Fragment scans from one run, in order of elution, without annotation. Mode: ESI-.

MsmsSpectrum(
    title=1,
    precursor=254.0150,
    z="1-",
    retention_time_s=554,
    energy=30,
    peak_list={61.987: 100.0}
)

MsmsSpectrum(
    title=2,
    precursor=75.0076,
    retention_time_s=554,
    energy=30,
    peak_list={72.992: 5.6, 75.008: 100.0}
)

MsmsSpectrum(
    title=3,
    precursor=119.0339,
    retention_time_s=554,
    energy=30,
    peak_list={59.013: 100.0, 61.987: 14.1, 71.013: 35.5, 98.124: 13.6, 119.034: 13.2}
)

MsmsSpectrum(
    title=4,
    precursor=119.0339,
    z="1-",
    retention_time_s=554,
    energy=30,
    peak_list={52.898: 72.3, 79.956: 100.0, 94.028: 98.6, 102.981: 73.4}
)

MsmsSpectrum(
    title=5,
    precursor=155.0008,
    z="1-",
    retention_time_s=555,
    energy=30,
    peak_list={59.013: 100.0}
)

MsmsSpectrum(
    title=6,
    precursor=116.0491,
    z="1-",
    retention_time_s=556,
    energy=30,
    peak_list={74.024: 61.0, 89.013: 100.0, 116.048: 61.2}
)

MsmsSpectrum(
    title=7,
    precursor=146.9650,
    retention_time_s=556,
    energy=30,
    peak_list={57.975: 11.3, 61.987: 100.0, 146.965: 2.8}
)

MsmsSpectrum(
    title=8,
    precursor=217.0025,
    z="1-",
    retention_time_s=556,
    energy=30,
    peak_list={59.013: 100.0, 173.012: 5.1, 174.992: 44.9, 217.003: 37.8}
)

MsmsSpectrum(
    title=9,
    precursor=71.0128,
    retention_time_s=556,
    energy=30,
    peak_list={70.974: 1.9, 71.013: 100.0, 71.051: 0.9}
)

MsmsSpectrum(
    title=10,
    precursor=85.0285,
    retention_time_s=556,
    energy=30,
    peak_list={55.018: 100.0, 57.033: 76.0, 68.955: 28.2, 85.028: 89.9}
)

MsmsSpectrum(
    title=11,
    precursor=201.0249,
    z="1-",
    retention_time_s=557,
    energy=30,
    peak_list={59.013: 100.0, 157.035: 12.9, 201.025: 28.5}
)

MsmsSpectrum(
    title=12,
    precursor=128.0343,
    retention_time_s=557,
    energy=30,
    peak_list={82.029: 2.4, 84.044: 0.7, 128.034: 100.0}
)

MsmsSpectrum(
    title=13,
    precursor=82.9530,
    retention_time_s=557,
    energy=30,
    peak_list={55.018: 1.3, 66.958: 3.7, 82.953: 100.0}
)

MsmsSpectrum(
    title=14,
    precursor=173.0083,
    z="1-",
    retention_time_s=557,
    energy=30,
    peak_list={71.013: 2.6, 142.998: 4.0, 154.947: 100.0}
)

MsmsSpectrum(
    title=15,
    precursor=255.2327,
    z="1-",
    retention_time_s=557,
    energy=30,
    peak_list={61.987: 2.7, 75.008: 5.6, 154.947: 4.7, 172.957: 4.8, 194.927: 0.5, 194.939: 0.9, 212.938: 0.8, 236.938: 2.9, 255.233: 100.0}
)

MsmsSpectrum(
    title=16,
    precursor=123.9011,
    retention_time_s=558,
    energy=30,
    peak_list={79.956: 0.7, 123.901: 100.0}
)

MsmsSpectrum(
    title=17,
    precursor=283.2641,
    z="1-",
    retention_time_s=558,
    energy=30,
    peak_list={59.013: 9.1, 103.039: 0.6, 117.003: 0.7, 120.976: 0.9, 125.023: 0.6, 138.987: 1.7, 141.003: 2.0, 157.035: 1.0, 162.987: 1.4, 201.025: 24.1, 204.998: 0.6, 223.008: 2.2, 265.019: 0.7, 283.264: 100.0}
)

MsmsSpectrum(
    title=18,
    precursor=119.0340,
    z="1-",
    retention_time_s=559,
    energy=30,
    peak_list={50.133: 48.4, 50.521: 56.0, 50.851: 46.3, 61.987: 100.0, 65.391: 47.0, 65.409: 56.0, 66.706: 45.8, 71.628: 53.2, 94.029: 67.1, 100.863: 52.7}
)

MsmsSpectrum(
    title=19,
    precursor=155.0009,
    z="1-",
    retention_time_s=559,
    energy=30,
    peak_list={59.013: 100.0}
)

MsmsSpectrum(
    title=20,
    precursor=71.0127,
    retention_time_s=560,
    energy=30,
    peak_list={52.047: 0.7, 53.002: 1.2, 60.090: 0.7, 71.013: 100.0}
)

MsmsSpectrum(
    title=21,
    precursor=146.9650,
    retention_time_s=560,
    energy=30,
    peak_list={57.975: 8.0, 61.956: 2.1, 61.987: 100.0}
)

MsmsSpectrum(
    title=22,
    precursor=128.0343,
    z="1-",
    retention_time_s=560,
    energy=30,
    peak_list={51.070: 0.6, 53.066: 0.6, 55.965: 0.6, 60.019: 0.6, 82.029: 1.4, 84.044: 0.8, 100.906: 0.5, 112.993: 0.6, 128.034: 100.0}
)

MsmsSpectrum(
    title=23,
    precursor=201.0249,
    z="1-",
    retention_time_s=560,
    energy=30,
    peak_list={59.013: 100.0, 141.003: 2.3, 157.035: 12.9, 201.025: 29.7}
)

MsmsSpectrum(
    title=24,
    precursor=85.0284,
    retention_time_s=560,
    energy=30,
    peak_list={55.018: 100.0, 57.033: 79.4, 57.992: 6.6, 68.955: 35.6, 85.028: 81.4}
)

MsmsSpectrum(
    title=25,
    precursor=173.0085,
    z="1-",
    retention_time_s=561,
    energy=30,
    peak_list={71.013: 2.5, 142.998: 3.9, 154.947: 100.0}
)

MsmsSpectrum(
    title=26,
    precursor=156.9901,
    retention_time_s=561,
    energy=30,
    peak_list={59.013: 100.0, 112.921: 5.9}
)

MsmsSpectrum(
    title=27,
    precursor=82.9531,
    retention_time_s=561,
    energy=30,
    peak_list={55.018: 1.5, 66.958: 3.9, 82.953: 100.0}
)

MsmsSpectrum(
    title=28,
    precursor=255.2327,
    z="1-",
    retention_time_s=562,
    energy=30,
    peak_list={61.987: 3.0, 75.008: 1.6, 154.947: 5.0, 172.957: 5.5, 194.927: 0.6, 194.939: 0.7, 212.938: 0.8, 236.938: 3.0, 255.233: 100.0}
)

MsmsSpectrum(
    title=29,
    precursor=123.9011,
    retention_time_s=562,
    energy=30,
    peak_list={79.956: 0.8, 123.901: 100.0}
)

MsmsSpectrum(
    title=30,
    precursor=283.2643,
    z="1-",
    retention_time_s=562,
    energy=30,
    peak_list={59.013: 7.6, 117.003: 0.6, 120.976: 0.7, 138.987: 1.6, 141.003: 1.1, 157.035: 0.7, 162.987: 0.9, 201.025: 22.0, 204.998: 0.5, 223.008: 1.9, 265.019: 0.6, 283.264: 100.0}
)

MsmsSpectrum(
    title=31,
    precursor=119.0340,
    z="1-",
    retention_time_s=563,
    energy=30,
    peak_list={54.991: 39.7, 60.947: 47.2, 61.987: 100.0, 68.881: 33.7, 76.969: 51.1, 85.883: 53.3, 94.029: 64.9}
)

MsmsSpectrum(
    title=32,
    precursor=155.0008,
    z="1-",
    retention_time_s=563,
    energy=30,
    peak_list={59.013: 100.0}
)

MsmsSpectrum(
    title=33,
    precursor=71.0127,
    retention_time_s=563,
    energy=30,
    peak_list={53.002: 1.6, 56.073: 0.7, 58.905: 0.8, 62.972: 0.8, 71.013: 100.0}
)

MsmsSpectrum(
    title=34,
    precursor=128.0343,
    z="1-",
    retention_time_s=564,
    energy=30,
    peak_list={82.029: 1.5, 84.045: 0.6, 128.034: 100.0}
)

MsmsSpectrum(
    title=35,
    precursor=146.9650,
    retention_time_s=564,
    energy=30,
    peak_list={57.975: 7.2, 61.987: 100.0, 146.965: 2.3}
)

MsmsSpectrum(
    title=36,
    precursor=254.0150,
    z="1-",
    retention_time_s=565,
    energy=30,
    peak_list={61.987: 100.0}
)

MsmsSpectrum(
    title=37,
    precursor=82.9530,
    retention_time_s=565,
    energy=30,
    peak_list={55.018: 1.1, 66.958: 3.6, 82.953: 100.0}
)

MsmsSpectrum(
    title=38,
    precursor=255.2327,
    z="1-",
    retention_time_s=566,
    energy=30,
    peak_list={61.987: 7.3, 154.947: 4.9, 172.957: 5.1, 176.929: 0.5, 194.939: 0.6, 212.937: 0.5, 236.938: 2.5, 255.233: 100.0}
)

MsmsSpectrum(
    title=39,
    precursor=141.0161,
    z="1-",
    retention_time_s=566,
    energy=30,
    peak_list={59.013: 100.0}
)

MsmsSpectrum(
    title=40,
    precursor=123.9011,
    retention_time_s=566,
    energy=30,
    peak_list={123.901: 100.0, 123.988: 0.5, 124.006: 1.4, 124.039: 1.5}
)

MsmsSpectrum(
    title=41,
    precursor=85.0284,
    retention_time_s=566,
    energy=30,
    peak_list={55.018: 100.0, 57.033: 90.7, 68.955: 67.9, 85.029: 91.6}
)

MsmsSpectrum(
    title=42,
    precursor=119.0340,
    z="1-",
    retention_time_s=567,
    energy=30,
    peak_list={50.002: 38.1, 61.987: 100.0, 81.076: 43.8, 94.029: 92.0}
)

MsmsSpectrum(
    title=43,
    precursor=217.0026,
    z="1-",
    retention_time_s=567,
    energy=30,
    peak_list={59.013: 100.0, 173.012: 4.0, 174.992: 39.7, 217.003: 36.6}
)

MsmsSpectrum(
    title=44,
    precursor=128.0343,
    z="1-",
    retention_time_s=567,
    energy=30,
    peak_list={82.029: 1.9, 128.034: 100.0}
)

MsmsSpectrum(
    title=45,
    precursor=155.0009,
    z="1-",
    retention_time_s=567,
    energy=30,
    peak_list={59.013: 100.0}
)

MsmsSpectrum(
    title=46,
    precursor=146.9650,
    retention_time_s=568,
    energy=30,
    peak_list={57.975: 5.5, 61.987: 100.0, 146.965: 2.8}
)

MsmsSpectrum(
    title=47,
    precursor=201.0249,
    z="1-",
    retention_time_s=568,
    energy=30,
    peak_list={59.013: 100.0, 157.035: 11.8, 201.025: 28.0}
)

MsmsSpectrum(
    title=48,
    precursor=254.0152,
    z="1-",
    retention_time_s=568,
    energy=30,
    peak_list={61.987: 100.0}
)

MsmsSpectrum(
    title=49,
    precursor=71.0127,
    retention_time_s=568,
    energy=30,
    peak_list={53.002: 4.3, 57.083: 0.5, 67.990: 0.5, 68.997: 1.2, 71.013: 100.0}
)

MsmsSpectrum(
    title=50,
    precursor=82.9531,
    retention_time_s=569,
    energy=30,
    peak_list={55.018: 0.8, 66.958: 3.9, 82.953: 100.0}
)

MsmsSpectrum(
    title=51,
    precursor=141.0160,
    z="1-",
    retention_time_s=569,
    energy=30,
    peak_list={59.013: 100.0}
)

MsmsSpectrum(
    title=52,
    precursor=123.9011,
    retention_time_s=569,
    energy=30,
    peak_list={123.901: 100.0, 124.007: 2.2, 124.039: 1.4}
)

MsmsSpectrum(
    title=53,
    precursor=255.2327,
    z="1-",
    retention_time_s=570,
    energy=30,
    peak_list={61.987: 21.0, 62.984: 0.9, 154.946: 5.2, 172.957: 5.8, 194.939: 0.9, 236.938: 1.4, 255.233: 100.0}
)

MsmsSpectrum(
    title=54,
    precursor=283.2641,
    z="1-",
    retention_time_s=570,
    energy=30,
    peak_list={59.013: 7.0, 151.025: 4.9, 157.035: 0.7, 201.025: 18.4, 283.264: 100.0}
)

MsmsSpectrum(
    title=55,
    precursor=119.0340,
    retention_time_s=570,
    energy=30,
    peak_list={59.013: 100.0, 61.987: 54.9, 71.988: 19.2, 101.958: 19.0, 119.032: 27.8}
)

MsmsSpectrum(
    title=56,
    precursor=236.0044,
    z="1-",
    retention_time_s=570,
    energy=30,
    peak_list={59.013: 9.0, 61.987: 100.0, 142.998: 6.7}
)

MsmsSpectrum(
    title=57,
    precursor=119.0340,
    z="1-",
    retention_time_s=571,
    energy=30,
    peak_list={59.648: 27.0, 61.987: 100.0, 67.743: 24.3, 94.029: 73.6}
)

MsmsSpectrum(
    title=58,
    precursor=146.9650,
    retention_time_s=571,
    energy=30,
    peak_list={57.975: 3.1, 61.987: 100.0}
)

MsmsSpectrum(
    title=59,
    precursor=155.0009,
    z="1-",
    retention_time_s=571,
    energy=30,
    peak_list={59.013: 100.0}
)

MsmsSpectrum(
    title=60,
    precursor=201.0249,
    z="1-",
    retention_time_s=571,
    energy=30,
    peak_list={59.013: 100.0, 157.035: 11.7, 201.025: 30.1}
)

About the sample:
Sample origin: Mus musculus
Mass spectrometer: Thermo Q Exactive HF-X Orbitrap
Study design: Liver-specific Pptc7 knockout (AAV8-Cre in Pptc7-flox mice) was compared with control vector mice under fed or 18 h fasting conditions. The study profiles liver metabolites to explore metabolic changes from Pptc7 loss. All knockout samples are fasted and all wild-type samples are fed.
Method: HILIC negative mode
Extract: acetonitrile/methanol/water 4/4/2
Genotype: wild type
Treatment: fed (control)
Material: Liver
Data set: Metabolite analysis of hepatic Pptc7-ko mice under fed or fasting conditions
